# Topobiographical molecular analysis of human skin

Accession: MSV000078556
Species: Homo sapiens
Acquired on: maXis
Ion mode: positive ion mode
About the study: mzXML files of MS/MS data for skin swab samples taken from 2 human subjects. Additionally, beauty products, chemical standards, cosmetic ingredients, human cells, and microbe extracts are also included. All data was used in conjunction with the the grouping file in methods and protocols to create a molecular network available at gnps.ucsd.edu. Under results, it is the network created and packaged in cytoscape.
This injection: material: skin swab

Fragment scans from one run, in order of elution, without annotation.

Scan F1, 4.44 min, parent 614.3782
255.231,100
273.242,41
325.110,27
256.233,26
163.059,22
274.243,20
237.220,12
127.037,8
255.125,8
133.084,8
213.117,8
124.080,8
203.046,8
611.338,8
474.322,7
115.043,7
146.093,7
168.108,7
415.287,7
97.062,7
190.118,7
213.183,7
255.277,7
363.050,7
149.085,7
165.062,7
435.295,7
135.007,6

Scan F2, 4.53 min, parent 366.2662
366.264,100
348.251,78
158.081,17
123.084,14
349.259,14
255.175,13
125.094,12
208.142,12
229.194,12
280.199,12
122.073,11
183.085,11
168.146,10
279.202,10
298.202,10
246.273,9
114.058,9
147.109,9
153.071,9
159.111,9
173.012,9
226.141,9
231.207,9
293.186,9
302.235,9
364.297,9
244.108,7

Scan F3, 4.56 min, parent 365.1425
341.245,100
124.073,93
170.078,93
285.271,85
331.231,85
106.070,81
107.082,81
215.947,81
337.148,81
221.117,78
304.191,78
193.157,74
205.124,74
210.114,74
223.075,74
349.269,74
109.025,70
243.093,70
243.175,70
247.113,70
327.235,70
349.232,70
363.244,59
307.191,56

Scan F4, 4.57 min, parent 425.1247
425.119,100
410.096,21
423.237,12
240.232,9
275.126,7
298.042,6
211.217,5
231.041,5
334.161,5
131.962,5
205.113,5
237.149,5
361.154,5
241.238,5
331.206,5
423.299,5
101.948,5
221.058,5
265.148,5
312.205,5
326.138,5
411.233,5
423.184,5
423.266,5
423.105,4
411.105,3

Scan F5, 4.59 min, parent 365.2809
365.276,100
307.267,29
262.209,26
267.156,7
240.232,6
321.283,6
348.249,5
363.205,5
110.073,4
363.244,4
160.124,4
206.145,4
97.054,4
112.091,4
278.210,4
319.230,4
94.073,4
102.089,4
241.232,4
125.059,4
126.052,4
135.044,4
166.062,4
193.079,4
195.038,4
243.102,4
253.109,4
319.132,4

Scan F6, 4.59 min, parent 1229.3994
425.120,100
827.252,52
426.123,26
828.260,25
410.095,17
829.252,14
365.277,12
411.098,9
395.077,7
262.209,5
425.207,5
291.181,5
445.243,4
133.067,4
295.177,4
363.179,4
421.227,4
423.104,4
811.797,4
857.293,4
132.094,3
138.139,3
356.188,3
546.183,3
392.108,3
393.057,3
678.297,3
109.064,3

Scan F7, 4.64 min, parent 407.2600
405.142,100
405.258,100
139.049,62
404.143,48
254.049,43
121.038,41
311.254,41
325.065,39
374.097,39
375.096,38
149.054,36
289.144,36
259.132,34
199.068,33
284.060,33
320.198,33
327.051,33
337.130,33
373.243,33
123.053,31
155.141,31
273.090,31
351.159,31
353.223,31
303.075,28
387.223,28

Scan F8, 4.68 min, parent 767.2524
425.121,100
365.098,64
365.131,59
395.073,28
366.102,22
426.123,22
366.138,12
335.053,10
396.071,7
278.923,6
391.266,6
556.073,5
305.197,5
330.190,5
480.887,5
198.081,5
250.138,5
361.213,5
457.156,5
707.386,5
693.741,5
128.950,4
263.106,4
377.178,4
380.055,4
501.307,4
754.313,4
106.076,4

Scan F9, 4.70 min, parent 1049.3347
365.098,100
707.207,31
708.216,19
366.099,16
335.053,12
709.217,10
710.221,8
365.672,7
335.202,6
272.145,6
350.068,6
351.079,6
157.102,5
729.411,5
353.058,5
76.063,5
336.059,5
621.008,5
245.114,5
351.234,5
518.144,5
545.333,5
1034.172,5
367.095,3

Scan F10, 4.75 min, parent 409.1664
409.162,100
407.218,12
290.103,7
389.176,7
349.165,6
373.216,6
269.175,6
151.993,6
315.173,6
320.098,5
375.243,5
239.057,5
329.060,5
329.991,5
350.150,5
367.122,5
391.199,5

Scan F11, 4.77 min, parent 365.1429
363.156,100
347.192,91
107.084,77
348.267,70
363.208,65
140.998,60
205.124,56
329.197,53
243.098,51
93.067,49
217.082,47
151.104,44
173.159,44
244.094,44
307.268,44
328.894,44
348.202,40

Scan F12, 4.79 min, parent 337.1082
337.103,100
119.047,8
265.148,8
301.185,8
178.994,7
281.165,7
294.234,7
251.161,7
271.211,7
324.177,7
335.192,7
99.885,6
253.128,6
277.139,6
293.211,6
319.235,6
335.118,6

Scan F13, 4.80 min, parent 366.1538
280.133,100
346.259,92
175.121,88
95.082,84
135.116,84
332.883,84
347.191,84
350.210,76
243.095,72
364.260,52

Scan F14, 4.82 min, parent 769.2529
337.105,100
455.131,32
335.220,28
456.132,24
338.110,17
336.230,11
333.207,8
337.236,8
425.082,7
337.200,6
440.100,6
436.281,6
743.503,6
755.111,5
440.214,5
409.899,5
449.056,5
125.056,5
257.158,5
306.195,5
333.297,5
339.115,4
548.397,4
279.162,4
335.147,4
338.239,4
397.084,4
435.335,4

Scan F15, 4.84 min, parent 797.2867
365.135,100
455.129,63
366.142,31
456.128,21
425.084,11
365.207,11
365.230,8
367.210,7
361.247,6
146.100,6
415.254,6
201.171,5
299.156,5
426.090,5
518.950,5
615.333,5
359.886,5
591.366,5
486.256,4
207.134,4
227.129,4
366.232,4
427.082,4
495.927,4
651.101,4
363.220,4
368.109,4
397.246,4

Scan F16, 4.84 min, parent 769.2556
337.103,100
455.131,81
335.219,78
425.082,27
336.223,27
338.107,18
456.135,18
337.188,12
384.235,10
497.080,10
159.084,9
338.142,9
710.642,9
333.202,9
337.066,9
465.298,9
357.196,8
369.878,8
199.129,8
426.092,8
686.920,8
334.663,8
338.892,8
341.143,8
152.027,7
196.095,7
254.138,7
455.712,7

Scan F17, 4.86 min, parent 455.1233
440.105,100
426.086,50
347.232,41
453.239,41
297.213,40
441.103,40
153.090,38
323.168,32
333.213,32
428.192,32
189.163,31
227.138,29
321.206,29
353.066,29
367.183,29
412.197,29
203.068,28
231.077,28
278.087,28
421.304,28
183.101,26
425.071,24
453.180,24
435.263,21

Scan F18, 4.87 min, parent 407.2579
389.239,100
121.038,39
101.058,31
390.247,27
91.056,19
265.148,19
139.045,18
200.039,18
366.867,18
151.036,17
349.128,17
358.108,17
159.079,16
277.173,16
117.000,15
303.193,15
165.090,14
171.135,14
93.041,14
371.272,11
405.214,11

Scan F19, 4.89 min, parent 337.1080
337.103,100
231.210,9
233.185,8
294.137,8
260.215,7
152.074,6
221.114,6
202.109,6
218.088,6
279.049,6

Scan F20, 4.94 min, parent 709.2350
395.110,100
337.103,54
365.062,51
396.113,33
365.132,31
338.105,16
335.220,15
366.062,10
477.262,10
395.651,9
606.292,9
111.081,9
365.201,8
393.199,8
618.622,8
249.120,8
294.679,8
377.232,8
251.158,8
255.121,8
418.213,8
435.181,8
314.178,7
339.134,7
355.191,7
366.132,7
367.133,7
335.172,6

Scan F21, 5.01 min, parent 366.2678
348.252,100
366.263,25
349.255,18
210.111,8
107.085,5
213.124,5
243.098,4
231.210,4
350.254,4
212.128,4
155.104,4
106.068,3
170.085,3
214.990,3
241.158,3
301.910,3

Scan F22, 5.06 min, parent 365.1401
348.249,100
349.252,57
363.208,38
267.201,22
134.094,21
139.045,21
153.073,21
341.261,21
136.120,20
152.108,20
199.126,20
279.162,20
212.127,19
110.059,18
121.084,17
132.064,17
176.099,17
181.115,17
319.178,17
210.108,17
243.095,14

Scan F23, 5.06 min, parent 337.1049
337.104,100
335.215,22
281.179,9
129.070,9
129.048,8
202.946,8
284.040,8
124.990,8
182.939,8
236.112,8
249.058,7
297.861,7
314.052,7
279.111,7
335.180,5

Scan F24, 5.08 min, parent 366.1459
349.253,100
348.247,86
290.188,41
334.001,41
277.225,39
267.162,38
130.079,36
149.134,35
267.123,35
319.181,35
351.226,35
352.199,35
173.128,33
212.122,33
310.009,33
328.054,33
337.079,33
345.212,33
152.142,32
345.172,32
195.115,30
297.165,30
347.310,30
351.148,30
157.054,29
350.225,29
149.050,27

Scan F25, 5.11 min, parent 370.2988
254.246,100
370.295,13
255.246,7
235.139,6
357.213,6
139.111,5
238.133,5
327.298,5
350.212,5
243.166,5
250.223,5
333.250,5
171.104,4
183.028,4
195.040,4
269.073,4
368.207,4
350.265,4

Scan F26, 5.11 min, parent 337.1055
337.104,100
335.219,18
197.098,7
124.990,6
261.178,6
299.198,6
299.239,6
203.105,5
123.116,5
251.029,5
323.347,5
335.184,5

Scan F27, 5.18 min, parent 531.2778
119.085,100
263.127,20
531.275,20
120.087,15
397.201,11
133.065,8
411.178,7
243.100,6
264.129,4
104.060,4
307.115,4
111.044,4
235.147,4
529.357,3

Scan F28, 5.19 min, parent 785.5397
268.262,100
371.326,80
372.329,20
269.266,13
373.327,4

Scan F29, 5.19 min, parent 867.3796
453.167,100
454.170,23
455.166,14
438.198,6
371.311,4
437.193,4
638.083,4
456.163,4
651.948,3
578.595,3

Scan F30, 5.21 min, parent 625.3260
625.322,100
337.108,15
437.199,9
243.154,7
609.341,7
199.126,7
229.081,7
241.977,7
403.189,7
455.343,7
171.098,6
229.162,6
586.319,6
608.335,6
106.035,6
228.146,6
229.120,6
246.136,6
339.100,6
202.109,5
227.127,5
249.142,5
288.980,5
368.224,5
420.203,5
581.213,5
337.163,5
417.244,5

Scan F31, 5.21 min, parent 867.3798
453.167,100
454.170,30
455.160,17
437.188,11
453.289,9
439.201,6
167.104,6
221.081,6
244.125,6
328.209,6
601.904,6
438.199,5
160.083,5
345.201,5
369.087,5
455.304,5
473.270,5
693.297,5
147.077,5
181.129,5
190.077,5
235.090,5
247.060,5
357.100,5
393.312,5
639.254,5
830.289,5
335.218,5

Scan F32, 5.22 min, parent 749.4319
437.194,100
438.196,35
439.196,13
337.102,9
415.216,8
440.210,6
303.124,5
225.150,5
658.728,5
175.079,4
253.133,4
348.211,4
461.959,4
475.089,4
337.227,4
112.920,4
157.104,4
255.083,4
281.202,4
338.113,4
348.152,4
417.233,4
437.798,4
732.318,4
747.375,4
747.468,3
335.212,3

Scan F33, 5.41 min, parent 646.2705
337.105,100
149.059,52
315.122,20
150.060,9
105.032,8
332.149,5

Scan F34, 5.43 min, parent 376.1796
149.059,100
105.033,22
150.061,13
308.153,6
219.184,6
241.195,6
295.160,5
136.118,5
255.248,5
254.255,4
337.097,4
155.109,4
205.096,4
290.153,4
359.147,4
373.311,4

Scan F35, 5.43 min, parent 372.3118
372.310,100
149.058,22
127.110,13
335.172,13
268.268,11
211.208,9
105.031,9
282.136,9
228.140,9
179.167,8
370.263,8
155.109,8
193.123,8
289.125,8
203.175,7
313.231,7
370.363,7
285.061,6
357.230,5

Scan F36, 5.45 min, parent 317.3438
149.059,100
105.032,23
150.061,14
106.036,8
245.226,5
100.074,4
135.115,4
143.102,4
246.232,4
109.097,4
175.142,4
193.032,4
265.216,4
271.201,4
143.173,4
239.238,4
281.165,4
293.104,4
146.112,3
151.092,3
200.143,3
201.160,3
273.201,3
279.234,3
280.234,3

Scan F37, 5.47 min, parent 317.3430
149.058,100
105.034,15
245.231,8
165.125,7
150.063,7
281.245,7
107.084,6
151.064,6
293.118,6
125.096,5
155.139,5
232.115,5
277.119,5
312.704,5
117.067,5
147.077,5
151.148,5
153.022,5
156.104,5
179.141,5
177.087,4
212.989,4
219.011,4
221.223,4
123.116,4
124.113,4
135.116,4
155.102,4

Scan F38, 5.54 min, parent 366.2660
366.261,100
348.253,28
158.079,14
201.163,9
251.180,7
118.071,5
189.160,5
364.142,5
197.084,5
233.222,5
304.267,5
329.256,5
340.185,5
105.069,5
225.126,5
102.061,4
121.097,4
264.281,4
291.201,4
294.249,4
147.080,4
193.118,4
213.175,4
128.112,4
152.992,4
191.943,4
217.147,4
243.098,4

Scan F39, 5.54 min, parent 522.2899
337.273,100
338.276,30
242.045,14
520.329,14
149.060,14
109.097,13
339.278,13
361.279,11
263.200,10
150.060,10
242.847,9
121.062,9
165.090,9
151.114,8
159.111,8
124.996,8
166.057,8
190.129,8
227.165,8
265.145,8
313.249,8
357.142,8
451.985,7
160.134,7
331.228,7
98.983,7
105.024,7
110.100,7

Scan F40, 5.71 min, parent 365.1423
179.178,100
331.289,93
172.085,83
313.224,77
146.990,73
236.078,73
320.141,73
107.049,70
323.206,70
338.196,70
145.095,67
161.983,67
270.177,67
306.167,67
143.085,63
236.176,63
273.188,63
347.254,63
329.254,57
363.203,50

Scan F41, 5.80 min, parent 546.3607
184.072,100
363.288,24
255.230,23
543.332,11
293.207,8
237.219,8
256.234,8
235.203,7
404.251,7
544.335,7
291.194,6
279.202,6
165.126,6
219.208,6
217.947,5
109.066,5
107.086,5
113.133,5
287.195,5
444.488,5
528.651,5
169.104,5
267.163,5
388.260,5
93.069,4
135.123,4
229.210,4
311.176,4

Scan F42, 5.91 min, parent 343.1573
163.074,100
105.032,45
164.075,15
341.355,9
165.076,6
92.053,4
106.033,4
277.149,4
296.289,4
341.196,4
103.118,3
155.107,3
233.182,3
327.231,3
341.233,3
341.270,3

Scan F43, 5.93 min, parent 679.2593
337.104,100
365.133,69
338.106,31
366.137,25
317.185,11
107.049,10
655.008,9
105.030,9
677.339,9
484.281,8
193.154,8
340.125,8
113.060,7
313.214,7
458.326,7
671.387,7
95.084,7
133.090,7
270.033,7
286.222,7
424.084,7
677.479,7
91.051,7
315.166,7
338.226,7
339.111,7
339.187,7
406.180,7

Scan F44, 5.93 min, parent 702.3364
365.135,100
163.073,32
343.153,18
105.033,18
164.078,5
344.153,5

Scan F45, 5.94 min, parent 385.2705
385.265,100
196.093,50
138.088,19
139.090,10
197.095,10
261.220,10
383.327,9
311.176,8
91.060,7
178.030,7
182.123,7
249.086,7
140.083,7
147.080,7
342.694,7
343.139,7
105.067,7
283.152,7
306.216,7
350.136,6
383.364,5

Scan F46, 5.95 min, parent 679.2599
337.104,100
365.134,55
338.101,30
366.133,10
339.111,8
166.095,6
142.938,6
321.669,5
385.262,5
117.092,5
307.083,5
107.086,5
265.168,5
319.200,5
168.100,5
262.980,5
163.071,5
353.151,5
367.153,5
541.338,5
167.050,4
265.070,4
267.065,4
307.229,4
376.029,4
676.729,4
579.239,4
677.427,4

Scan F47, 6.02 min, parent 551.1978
149.060,100
193.086,22
105.032,20
106.033,8
188.103,8
527.463,8
141.083,8
143.083,8
164.116,8
220.875,8
515.324,8
386.135,7
167.102,7
221.138,7
93.071,7
165.088,7
371.103,7
452.192,7
163.076,6
286.242,6
315.195,6
484.071,6
341.095,6
150.064,5
339.941,5

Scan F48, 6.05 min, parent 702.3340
365.134,100
163.075,46
105.033,18
343.153,17
164.077,8
344.157,6

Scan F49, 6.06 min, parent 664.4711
664.463,100
365.133,28
647.433,19
163.076,14
268.138,10
366.138,9
277.220,9
133.084,8
430.141,8
493.755,8
117.090,8
368.153,8
226.028,7
493.256,7
105.034,7
119.082,7
127.070,7
177.116,7
318.117,7
323.206,7
647.266,7
131.068,6
187.153,6
254.145,6
353.200,6
399.016,6
469.097,6
509.195,6

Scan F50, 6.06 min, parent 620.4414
620.438,100
603.408,30
277.212,23
309.192,23
221.137,13
365.129,12
604.420,12
491.277,11
233.189,10
483.791,9
245.136,9
253.141,9
321.110,9
118.079,8
136.116,8
178.136,8
217.167,8
605.401,8
313.235,8
318.280,8
434.199,8
208.013,7
322.246,7
395.224,7
116.056,7
177.111,7
185.100,7
211.131,7

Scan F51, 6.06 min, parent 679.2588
365.135,100
337.102,66
366.140,19
332.216,18
677.305,17
335.140,13
338.107,13
319.190,12
676.307,10
124.080,10
195.010,9
651.294,9
227.054,9
337.211,9
645.260,9
102.051,9
105.032,9
221.120,9
336.223,9
106.035,8
183.025,8
191.134,8
235.011,8
368.129,8
423.323,8
453.262,8
243.992,8
328.220,8
